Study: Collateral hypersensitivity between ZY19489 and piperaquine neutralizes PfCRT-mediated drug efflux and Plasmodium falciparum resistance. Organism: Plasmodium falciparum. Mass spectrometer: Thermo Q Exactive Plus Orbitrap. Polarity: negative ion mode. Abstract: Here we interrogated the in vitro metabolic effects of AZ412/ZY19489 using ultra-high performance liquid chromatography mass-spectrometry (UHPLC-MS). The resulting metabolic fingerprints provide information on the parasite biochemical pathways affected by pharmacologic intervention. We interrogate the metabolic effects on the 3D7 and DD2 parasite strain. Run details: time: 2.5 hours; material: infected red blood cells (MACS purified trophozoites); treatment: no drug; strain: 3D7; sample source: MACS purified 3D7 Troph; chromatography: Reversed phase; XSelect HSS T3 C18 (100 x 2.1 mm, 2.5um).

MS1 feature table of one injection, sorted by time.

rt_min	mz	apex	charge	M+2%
19.63	341.318	5.9e4	-	-
19.64	453.371	4.3e5	1	-
19.64	350.196	3.3e5	1	-
19.64	323.235	3.3e5	1	-
19.64	395.257	2.0e5	-	-
19.64	404.228	2.0e5	-	-
19.64	373.245	1.7e5	-	-
19.64	359.212	1.7e5	-	-
19.64	304.170	1.6e5	-	-
19.64	265.193	1.5e5	-	-
19.64	364.182	1.5e5	-	-
19.64	495.346	1.3e5	-	-
19.64	325.203	1.1e5	-	-
19.64	393.350	9.5e4	-	-
19.64	566.419	9.4e4	-	-
19.64	623.100	9.3e4	-	-
19.64	559.375	9.2e4	-	-
19.64	398.267	8.5e4	-	-
19.64	567.403	8.3e4	-	-
19.64	716.336	7.6e4	-	-
19.64	328.240	7.5e4	-	-
19.64	372.224	7.4e4	-	-
19.64	549.393	6.6e4	-	-
19.64	385.236	6.6e4	-	-
19.64	269.190	5.7e4	-	-
19.65	280.180	3.5e5	-	-
19.65	536.372	2.5e5	1	-
19.65	355.298	1.5e5	-	-
19.65	608.430	1.4e5	-	-
19.65	551.408	1.3e5	-	-
19.65	592.435	1.2e5	-	-
19.65	564.403	9.0e4	-	-
19.65	403.232	8.4e4	-	-
19.65	624.498	7.1e4	-	-
19.65	426.324	6.5e4	-	-
19.65	466.139	6.4e4	-	-
19.65	591.440	6.4e4	-	-
19.65	745.515	6.3e4	-	-
19.65	622.482	6.1e4	-	-
19.65	483.345	5.8e4	-	-
19.66	294.208	3.2e5	-	-
19.66	385.180	2.2e5	-	-
19.66	257.177	1.1e5	-	-
19.66	441.171	1.0e5	-	-
19.66	258.172	8.3e4	-	-
19.66	356.265	8.0e4	-	-
19.66	469.330	7.8e4	-	-
19.66	393.241	7.2e4	-	-
19.66	609.461	6.8e4	-	-
19.66	400.272	6.2e4	-	-
19.66	618.451	6.0e4	-	-
19.67	286.203	3.7e5	1	-
19.67	293.188	3.4e5	1	-
19.67	603.440	3.2e5	1	-
19.67	332.245	2.0e5	-	-
19.67	279.161	1.5e5	-	-
19.67	644.467	9.8e4	-	-
19.67	298.240	6.9e4	-	-
19.67	466.330	6.3e4	-	-
19.68	391.275	3.1e5	1	35
19.68	385.228	2.5e5	-	-
19.68	336.219	2.5e5	-	-
19.68	396.241	1.7e5	-	-
19.68	316.229	1.7e5	-	-
19.68	405.260	1.5e5	-	-
19.68	373.235	1.3e5	-	-
19.68	368.293	1.1e5	-	-
19.68	661.555	8.8e4	-	-
19.68	410.275	8.0e4	-	-
19.68	250.154	7.8e4	-	-
19.68	374.267	7.1e4	-	-
19.68	282.228	5.9e4	-	-
19.69	370.217	4.6e5	1	60
19.69	332.224	3.4e5	1	-
19.69	440.265	2.5e5	-	-
19.69	494.398	1.5e5	-	-
19.69	416.322	1.3e5	-	-
19.69	439.268	1.3e5	-	-
19.69	561.393	8.7e4	-	-
19.69	387.225	8.0e4	-	-
19.69	367.226	7.1e4	-	-
19.69	269.224	6.5e4	-	-
19.69	747.567	5.8e4	-	-
19.70	371.256	5.8e5	1	-
19.70	318.230	2.8e5	-	-
19.70	322.240	2.1e5	-	-
19.70	386.212	1.3e5	-	-
19.70	388.234	1.3e5	-	-
19.70	526.497	1.2e5	-	-
19.70	357.229	1.0e5	-	-
19.70	404.264	8.9e4	-	-
19.70	258.208	8.8e4	-	-
19.70	290.214	7.2e4	-	-
19.70	364.262	6.8e4	-	-
19.70	414.288	6.1e4	-	-
19.70	336.196	6.0e4	-	-
19.70	311.199	5.8e4	-	-
19.71	285.127	2.3e5	-	-
19.71	392.210	1.4e5	-	-
19.71	347.212	1.0e5	-	-
19.71	386.218	6.4e4	-	-
19.71	337.223	6.0e4	-	-
19.72	305.209	3.2e5	-	-
19.72	313.214	3.1e5	-	-
19.72	385.309	2.3e5	-	-
19.72	354.240	1.1e5	-	-
19.72	294.220	1.1e5	-	-
19.72	293.225	9.4e4	-	-
19.72	523.340	8.4e4	-	-
19.72	416.303	7.9e4	-	-
19.72	331.225	7.5e4	-	-
19.72	283.111	7.1e4	-	-
19.72	336.215	6.8e4	-	-
19.72	376.214	6.7e4	-	-
19.72	428.286	5.7e4	-	-
19.73	292.193	6.0e5	1	-
19.73	364.251	2.5e5	1	-
19.73	457.403	2.0e5	1	-
19.73	435.271	1.6e5	-	-
19.73	328.170	1.2e5	-	-
19.73	361.228	1.2e5	-	-
19.73	309.256	9.5e4	-	-
19.73	434.274	9.1e4	-	-
19.73	331.181	9.0e4	-	-
19.73	374.235	7.4e4	-	-
19.73	444.309	7.1e4	-	-
19.73	426.299	6.9e4	-	-
19.73	365.223	6.5e4	-	-
19.73	951.260	6.3e4	-	-
19.73	286.240	6.1e4	-	-
19.73	341.210	6.0e4	-	-
19.73	423.252	5.9e4	-	-
19.73	524.445	5.7e4	-	-
19.74	464.303	2.6e5	1	-
19.74	425.267	1.3e5	-	-
19.74	323.272	1.0e5	-	-
19.74	507.345	6.5e4	-	-
19.74	418.262	6.0e4	-	-
19.74	386.256	2.2e5	-	-
19.74	316.170	2.2e5	-	-
19.74	477.248	1.7e5	-	-
19.74	276.198	1.1e5	-	-
19.74	420.325	9.9e4	-	-
19.74	664.445	9.2e4	-	-
19.74	407.270	9.1e4	-	-
19.74	393.230	8.7e4	-	-
19.74	503.243	7.4e4	-	-
19.74	419.233	7.2e4	-	-
19.74	318.167	6.4e4	-	-
19.74	421.242	6.2e4	-	-
19.74	579.196	6.1e4	-	-
19.74	386.312	5.7e4	-	-
19.75	384.241	3.7e5	1	-
19.75	449.175	3.2e5	1	30
19.75	362.283	2.6e5	1	-
19.75	622.398	1.9e5	1	-
19.75	296.224	1.8e5	-	-
19.75	441.251	1.1e5	-	-
19.75	457.366	6.9e4	-	-
19.75	669.166	6.5e4	-	-
19.76	251.153	6.1e5	1	-
19.76	330.185	5.9e5	1	37
19.76	459.204	4.6e5	1	-
19.76	341.217	2.6e5	-	-
19.76	360.260	2.2e5	-	-
19.76	438.288	1.4e5	-	-
19.76	307.204	1.0e5	-	-
19.76	426.343	9.9e4	-	-
19.76	640.351	8.3e4	-	-
19.76	501.251	7.9e4	-	-
19.76	287.207	7.3e4	-	-
19.76	380.293	7.2e4	-	-
19.76	375.207	7.0e4	-	-
19.76	763.514	6.8e4	-	-
19.76	419.257	6.6e4	-	-
19.76	456.301	6.5e4	-	-
19.76	366.249	6.1e4	-	-
19.77	318.185	4.8e5	1	35
19.77	607.508	1.8e5	-	-
19.77	350.283	1.1e5	-	-
19.77	805.597	1.0e5	-	-
19.77	306.185	1.0e5	-	-
19.77	521.361	9.1e4	-	-
19.77	362.246	8.5e4	-	-
19.77	398.312	7.3e4	-	-
19.77	542.481	6.4e4	-	-
19.77	302.190	6.4e4	-	-
19.77	326.255	5.9e4	-	-
19.78	291.161	2.5e5	-	-
19.78	662.587	1.4e5	-	-
19.78	373.228	1.3e5	-	-
19.78	445.322	1.0e5	-	-
19.78	376.234	7.4e4	-	-
19.79	621.523	5.9e5	1	-
19.79	609.523	4.2e5	1	-
19.79	593.528	8.7e4	-	-
19.79	250.201	7.8e4	-	-
19.79	285.227	7.7e4	-	-
19.80	408.311	4.8e5	1	-
19.80	290.177	3.7e5	-	-
19.80	383.265	1.9e5	-	-
19.80	597.523	1.6e5	-	-
19.80	321.256	1.4e5	-	-
19.80	611.540	1.2e5	-	-
19.80	446.348	1.1e5	-	-
19.80	595.508	1.1e5	-	-
19.80	680.597	9.7e4	-	-
19.80	430.339	9.4e4	-	-
19.80	288.219	9.3e4	-	-
19.80	304.170	8.5e4	-	-
19.80	489.215	7.8e4	-	-
19.80	386.329	7.7e4	-	-
19.80	358.217	7.5e4	-	-
19.80	555.476	6.9e4	-	-
19.80	636.534	6.8e4	-	-
19.80	339.303	6.6e4	-	-
19.80	368.257	6.5e4	-	-
19.80	389.320	6.1e4	-	-
19.81	277.145	4.9e5	1	-
19.81	439.355	4.6e5	1	-
19.81	403.275	4.1e5	-	-
19.81	653.622	3.8e5	1	-
19.81	515.369	3.6e5	1	-
19.81	543.364	3.5e5	1	-
19.81	265.182	2.2e5	-	-
19.81	372.277	2.1e5	-	-
19.81	514.373	1.9e5	-	-
19.81	542.368	1.7e5	-	-
19.81	523.413	1.7e5	-	-
19.81	405.272	1.2e5	-	-
19.81	329.209	1.0e5	-	-
19.81	321.196	1.0e5	-	-
19.81	350.175	1.0e5	-	-
19.81	402.342	9.6e4	-	-
19.81	356.318	9.3e4	-	-
19.81	452.340	9.3e4	-	-
19.81	675.605	8.8e4	-	-
19.81	649.555	7.2e4	-	-
19.81	463.339	7.1e4	-	-
19.81	311.188	6.8e4	-	-
19.81	485.434	6.8e4	-	-
19.81	318.172	6.7e4	-	-
19.81	424.392	6.3e4	-	-
19.81	283.204	6.0e4	-	-
19.81	411.360	5.8e4	-	-
19.81	473.397	5.7e4	-	-
19.82	285.219	2.1e5	-	-
19.82	351.225	1.7e5	-	-
19.82	626.550	1.2e5	-	-
19.82	428.322	7.6e4	-	-
19.82	394.295	6.8e4	-	-
19.82	393.241	6.7e4	-	-
19.82	339.238	6.3e4	-	-
19.83	487.302	5.9e5	1	-
19.83	349.228	4.7e5	-	-
19.83	486.306	2.7e5	-	-
19.83	481.349	9.1e4	-	-
19.83	374.276	8.4e4	-	-
19.83	311.207	7.0e4	-	-
19.84	455.387	3.5e5	1	-
19.84	457.292	1.2e5	-	-
19.84	417.254	7.3e4	-	-
19.84	340.233	7.3e4	-	-
19.84	268.156	6.5e4	-	-
19.85	421.272	4.1e5	1	-
19.85	311.235	3.1e5	1	-
19.85	346.204	1.5e5	-	-
19.85	342.266	1.4e5	-	-
19.85	452.387	1.2e5	-	-
19.85	400.319	1.0e5	-	-
19.85	375.251	9.9e4	-	-
19.85	413.275	9.4e4	-	-
19.85	255.197	9.2e4	-	-
19.85	608.539	8.4e4	-	-
19.85	290.190	8.2e4	-	-
19.85	320.188	6.1e4	-	-
19.85	286.167	6.1e4	-	-
19.86	314.235	3.5e5	1	22
19.86	410.256	2.1e5	-	-
19.86	471.363	2.0e5	-	-
19.86	250.182	1.7e5	-	-
19.86	394.309	1.2e5	-	-
19.86	484.377	8.3e4	-	-
19.86	277.193	6.8e4	-	-
19.86	463.283	6.5e4	-	-
19.87	281.224	5.4e5	1	-
19.87	313.251	5.3e5	1	-
19.87	317.201	5.0e5	1	35
19.87	526.460	2.0e5	1	-
19.87	373.236	1.9e5	-	-
19.87	431.342	1.5e5	-	-
19.87	390.267	1.4e5	-	-
19.87	377.246	9.3e4	-	-
19.87	301.214	7.4e4	-	-
19.87	441.371	6.4e4	-	-
19.87	422.304	6.4e4	-	-
19.87	333.220	6.2e4	-	-
19.87	472.414	5.7e4	-	-
19.88	256.193	5.0e5	1	-
19.88	365.282	2.5e5	1	-
19.88	919.234	1.7e5	1	-
19.88	319.240	6.6e4	-	-
19.88	508.377	6.6e4	-	-
19.88	454.302	6.2e4	-	-
19.88	410.275	5.9e4	-	-
19.88	301.222	5.7e4	-	-
19.89	401.259	3.8e5	1	32
19.89	514.424	2.8e5	1	-
19.89	503.408	1.9e5	-	-
19.89	485.398	1.7e5	-	-
19.89	459.113	1.5e5	2	-
19.89	426.324	1.4e5	-	-
19.89	557.492	1.4e5	-	-
19.89	432.386	9.2e4	-	-
19.89	542.419	8.0e4	-	-
19.89	580.435	7.7e4	-	-
19.89	624.462	7.7e4	-	-
19.89	421.249	7.4e4	-	-
19.90	511.377	2.7e5	1	-
19.90	530.419	1.3e5	-	-
19.90	583.435	1.3e5	-	-
19.90	480.382	9.6e4	-	-
19.90	499.377	9.5e4	-	-
19.90	556.435	9.3e4	-	-
19.90	544.435	9.1e4	-	-
19.90	540.403	8.5e4	-	-
19.90	554.419	7.6e4	-	-
19.90	663.342	7.5e4	-	-
19.90	540.440	6.9e4	-	-
19.90	298.164	6.5e4	-	-
19.90	429.254	6.4e4	-	-
19.91	483.343	4.0e5	-	-
19.91	350.218	3.6e5	-	-
19.91	479.387	3.3e5	1	-
19.91	525.393	2.5e5	1	-
19.91	389.304	1.9e5	-	-
19.91	349.222	1.9e5	-	-
19.91	459.346	1.8e5	-	-
19.91	596.467	1.7e5	-	-
19.91	501.393	1.5e5	-	-
19.91	510.429	1.3e5	-	-
19.91	529.387	1.2e5	-	-
19.91	566.456	1.1e5	-	-
19.91	598.446	9.1e4	-	-
19.91	600.462	8.7e4	-	-
19.91	581.419	8.7e4	-	-
19.91	376.214	7.8e4	-	-
19.91	650.550	7.7e4	-	-
19.91	495.382	7.7e4	-	-
19.91	570.451	7.0e4	-	-
19.91	283.112	6.0e4	-	-
19.92	513.392	5.1e5	1	-
19.92	291.198	4.6e5	-	-
19.92	332.188	4.2e5	1	-
19.92	334.209	4.0e5	-	-
19.92	568.435	2.0e5	-	-
19.92	584.466	1.8e5	-	-
19.92	586.482	1.6e5	-	-
19.92	497.398	1.5e5	-	-
19.92	324.256	1.3e5	-	-
19.92	539.408	1.3e5	-	-
19.92	562.453	1.1e5	-	-
19.92	390.230	1.1e5	-	-
19.92	364.194	9.1e4	-	-
19.92	494.398	8.5e4	-	-
19.92	528.403	8.2e4	-	-
19.92	496.414	8.0e4	-	-
19.92	553.424	7.8e4	-	-
19.92	564.440	7.7e4	-	-
19.92	443.351	7.3e4	-	-
19.92	405.209	7.1e4	-	-
19.92	509.397	6.9e4	-	-
19.92	406.205	6.8e4	-	-
19.92	516.403	6.2e4	-	-
19.93	487.413	6.1e5	1	-
19.93	483.382	5.1e5	1	-
19.93	624.534	3.6e5	1	-
19.93	515.408	3.3e5	1	-
19.93	263.166	2.6e5	-	-
19.93	582.451	1.6e5	-	-
19.93	426.251	7.0e4	-	-
19.94	256.229	4.6e5	1	-
19.94	567.440	2.8e5	1	-
19.94	292.206	2.1e5	-	-
19.94	712.495	1.5e5	1	-
19.94	385.180	1.3e5	-	-
19.94	309.256	6.8e4	-	-
19.95	308.224	2.8e5	1	-
19.95	663.369	2.7e5	1	-
19.95	369.314	2.3e5	-	-
19.95	612.333	2.1e5	1	-
19.95	345.241	2.0e5	-	-
19.95	531.403	1.8e5	-	-
19.95	561.144	1.7e5	-	-
19.95	429.327	1.5e5	-	-
19.95	355.169	1.4e5	-	-
19.95	427.355	1.4e5	-	-
19.95	569.130	9.5e4	-	-
19.95	535.375	9.4e4	-	-
19.95	428.267	9.2e4	-	-
